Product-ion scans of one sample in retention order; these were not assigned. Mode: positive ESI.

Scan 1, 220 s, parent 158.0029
very strong (over 70%): m/z 125.0025
strong (30 to 70%): m/z 97.0079
medium (10 to 30%): m/z 106.9922
weak (up to 10%): m/z 72.0813; 78.9974; 113.0599; 120.0237; 148.0181

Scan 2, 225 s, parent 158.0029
very strong (over 70%): m/z 125.0025
strong (30 to 70%): m/z 97.0079
medium (10 to 30%): m/z 106.9921
weak (up to 10%): m/z 72.0813; 78.9975; 113.0597; 120.0236; 130.0079; 148.0184; 152.9973

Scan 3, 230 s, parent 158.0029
very strong (over 70%): m/z 125.0025
strong (30 to 70%): m/z 97.0079
medium (10 to 30%): m/z 106.9922
weak (up to 10%): m/z 72.0814; 78.9975; 113.0597; 120.0239; 130.0652; 148.0181

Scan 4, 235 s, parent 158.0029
very strong (over 70%): m/z 125.0025
strong (30 to 70%): m/z 97.0079
medium (10 to 30%): m/z 106.9922
weak (up to 10%): m/z 63.0028; 72.0813; 78.9975; 113.0598; 120.0235; 148.0186

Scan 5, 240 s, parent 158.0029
very strong (over 70%): m/z 125.0026
strong (30 to 70%): m/z 97.0080
medium (10 to 30%): m/z 106.9922
weak (up to 10%): m/z 72.0812; 78.9975; 113.0599; 127.0078; 148.0183

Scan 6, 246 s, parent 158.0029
very strong (over 70%): m/z 125.0025
strong (30 to 70%): m/z 97.0079
medium (10 to 30%): m/z 106.9922
weak (up to 10%): m/z 57.0708; 72.0813; 78.9976; 113.0598; 120.0241; 130.0074; 148.0183

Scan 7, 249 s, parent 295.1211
very strong (over 70%): m/z 70.0405; 127.0123; 128.0157
medium (10 to 30%): m/z 71.0438; 295.1211
weak (up to 10%): m/z 67.0546; 69.0704; 70.0738; 71.0376; 125.0157; 126.0182; 140.9915; 141.9947; 222.0442

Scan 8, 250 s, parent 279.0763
very strong (over 70%): m/z 251.0813
strong (30 to 70%): m/z 205.0760; 233.0710; 279.0748
medium (10 to 30%): m/z 217.7585
weak (up to 10%): m/z 89.9831; 219.0556; 251.0511; 251.1068; 251.1118

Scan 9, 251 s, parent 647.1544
very strong (over 70%): m/z 647.1548
strong (30 to 70%): m/z 374.0515
medium (10 to 30%): m/z 149.9723; 151.9706; 372.0538; 425.0711
weak (up to 10%): m/z 194.0369; 200.9954; 303.3286; 423.0724

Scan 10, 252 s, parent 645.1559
very strong (over 70%): m/z 372.0531; 645.1559
medium (10 to 30%): m/z 149.9723; 221.8499; 423.0770
weak (up to 10%): m/z 135.8278; 137.0762; 200.9928; 331.0992; 354.0445; 368.2321; 403.6821; 513.1585; 580.8703

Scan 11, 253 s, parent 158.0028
very strong (over 70%): m/z 125.0026
strong (30 to 70%): m/z 97.0079
medium (10 to 30%): m/z 106.9922
weak (up to 10%): m/z 72.0815; 78.9975; 102.0912; 113.0597; 148.0183

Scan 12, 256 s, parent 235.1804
very strong (over 70%): m/z 235.1813
medium (10 to 30%): m/z 57.0705; 192.1252
weak (up to 10%): m/z 179.1064; 193.1327; 224.8466; 224.8677

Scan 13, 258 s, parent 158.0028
very strong (over 70%): m/z 125.0026
strong (30 to 70%): m/z 97.0079
medium (10 to 30%): m/z 102.0916; 106.9922
weak (up to 10%): m/z 57.0705; 72.0814; 78.9975; 113.0599; 120.0237; 130.0082; 148.0184

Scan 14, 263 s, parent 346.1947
very strong (over 70%): m/z 74.0970
medium (10 to 30%): m/z 156.0476; 273.1053
weak (up to 10%): m/z 57.0705; 84.0812; 128.0527; 224.8671; 329.1351

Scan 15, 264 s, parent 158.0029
very strong (over 70%): m/z 125.0026
strong (30 to 70%): m/z 97.0079
medium (10 to 30%): m/z 102.0916; 106.9922
weak (up to 10%): m/z 57.0705; 72.0813; 78.9975; 113.0596; 120.0238; 130.0080; 148.0184

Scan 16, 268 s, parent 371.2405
very strong (over 70%): m/z 371.2397
medium (10 to 30%): m/z 91.0578; 224.8588; 285.0092; 329.1938
weak (up to 10%): m/z 52.9550; 243.1708

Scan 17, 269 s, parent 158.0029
very strong (over 70%): m/z 125.0026
strong (30 to 70%): m/z 97.0079
medium (10 to 30%): m/z 78.9976; 106.9922
weak (up to 10%): m/z 57.0705; 72.0813; 95.0495; 102.0919; 113.0599; 130.0082; 148.0185

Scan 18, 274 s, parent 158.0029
very strong (over 70%): m/z 125.0025
strong (30 to 70%): m/z 97.0079
medium (10 to 30%): m/z 106.9922
weak (up to 10%): m/z 57.0705; 72.0813; 78.9974; 95.0493; 102.0915; 113.0598; 120.0228; 148.0186

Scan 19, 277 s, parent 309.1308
very strong (over 70%): m/z 309.1300
weak (up to 10%): m/z 148.1117; 214.8534

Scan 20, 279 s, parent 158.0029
very strong (over 70%): m/z 125.0026
strong (30 to 70%): m/z 97.0079
medium (10 to 30%): m/z 106.9922
weak (up to 10%): m/z 57.0705; 72.0813; 78.9976; 102.0914; 113.0598; 120.0233; 130.0080; 148.0187

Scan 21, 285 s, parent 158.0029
very strong (over 70%): m/z 125.0025
strong (30 to 70%): m/z 97.0079
medium (10 to 30%): m/z 106.9921
weak (up to 10%): m/z 57.0705; 72.0813; 78.9975; 102.0917; 112.0758; 113.0599; 120.0236; 130.0074; 148.0184

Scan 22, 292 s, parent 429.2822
very strong (over 70%): m/z 429.2816
medium (10 to 30%): m/z 224.8664; 387.2329
weak (up to 10%): m/z 58.0765; 136.1803

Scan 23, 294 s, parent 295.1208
very strong (over 70%): m/z 70.0405
medium (10 to 30%): m/z 71.0439; 127.0123; 128.0157; 295.1209
weak (up to 10%): m/z 71.0376

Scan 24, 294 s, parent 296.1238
very strong (over 70%): m/z 70.0405
medium (10 to 30%): m/z 71.0376; 71.0439; 127.0123; 128.0157; 296.1237
weak (up to 10%): m/z 72.0409; 72.0472; 129.0191

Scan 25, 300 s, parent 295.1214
very strong (over 70%): m/z 70.0405
medium (10 to 30%): m/z 71.0439; 127.0123; 128.0155
weak (up to 10%): m/z 71.0376; 90.9772; 224.8684; 272.8347; 295.1201

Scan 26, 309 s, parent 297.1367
very strong (over 70%): m/z 70.0405
medium (10 to 30%): m/z 71.0438; 127.0123
weak (up to 10%): m/z 71.0375; 128.0156; 297.1364

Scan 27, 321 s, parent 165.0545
very strong (over 70%): m/z 165.0545
medium (10 to 30%): m/z 150.0308
weak (up to 10%): m/z 79.0544; 83.0607; 95.0495; 107.0126; 107.0497; 107.0604; 109.1010; 122.0362; 123.0440; 124.0871; 135.0438; 148.0871

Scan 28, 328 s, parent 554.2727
very strong (over 70%): m/z 140.0681
medium (10 to 30%): m/z 74.0973; 224.9019
weak (up to 10%): m/z 50.0336

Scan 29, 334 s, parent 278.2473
very strong (over 70%): m/z 278.2473
strong (30 to 70%): m/z 218.2334
medium (10 to 30%): m/z 218.2066
weak (up to 10%): m/z 144.0774; 242.9552

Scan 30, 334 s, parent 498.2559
very strong (over 70%): m/z 437.2031
strong (30 to 70%): m/z 167.9795
medium (10 to 30%): m/z 124.9376; 218.1013; 218.1285; 498.2546
weak (up to 10%): m/z 62.9823; 69.0109; 142.1290; 150.8452; 185.9901; 221.2687; 303.3374; 389.9428

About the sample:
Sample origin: Escherichia coli
Mass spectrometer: Q Exactive HF
Preparation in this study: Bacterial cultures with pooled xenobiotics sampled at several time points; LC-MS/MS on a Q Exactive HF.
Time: time point 2
Method: Q Exactive HF
Data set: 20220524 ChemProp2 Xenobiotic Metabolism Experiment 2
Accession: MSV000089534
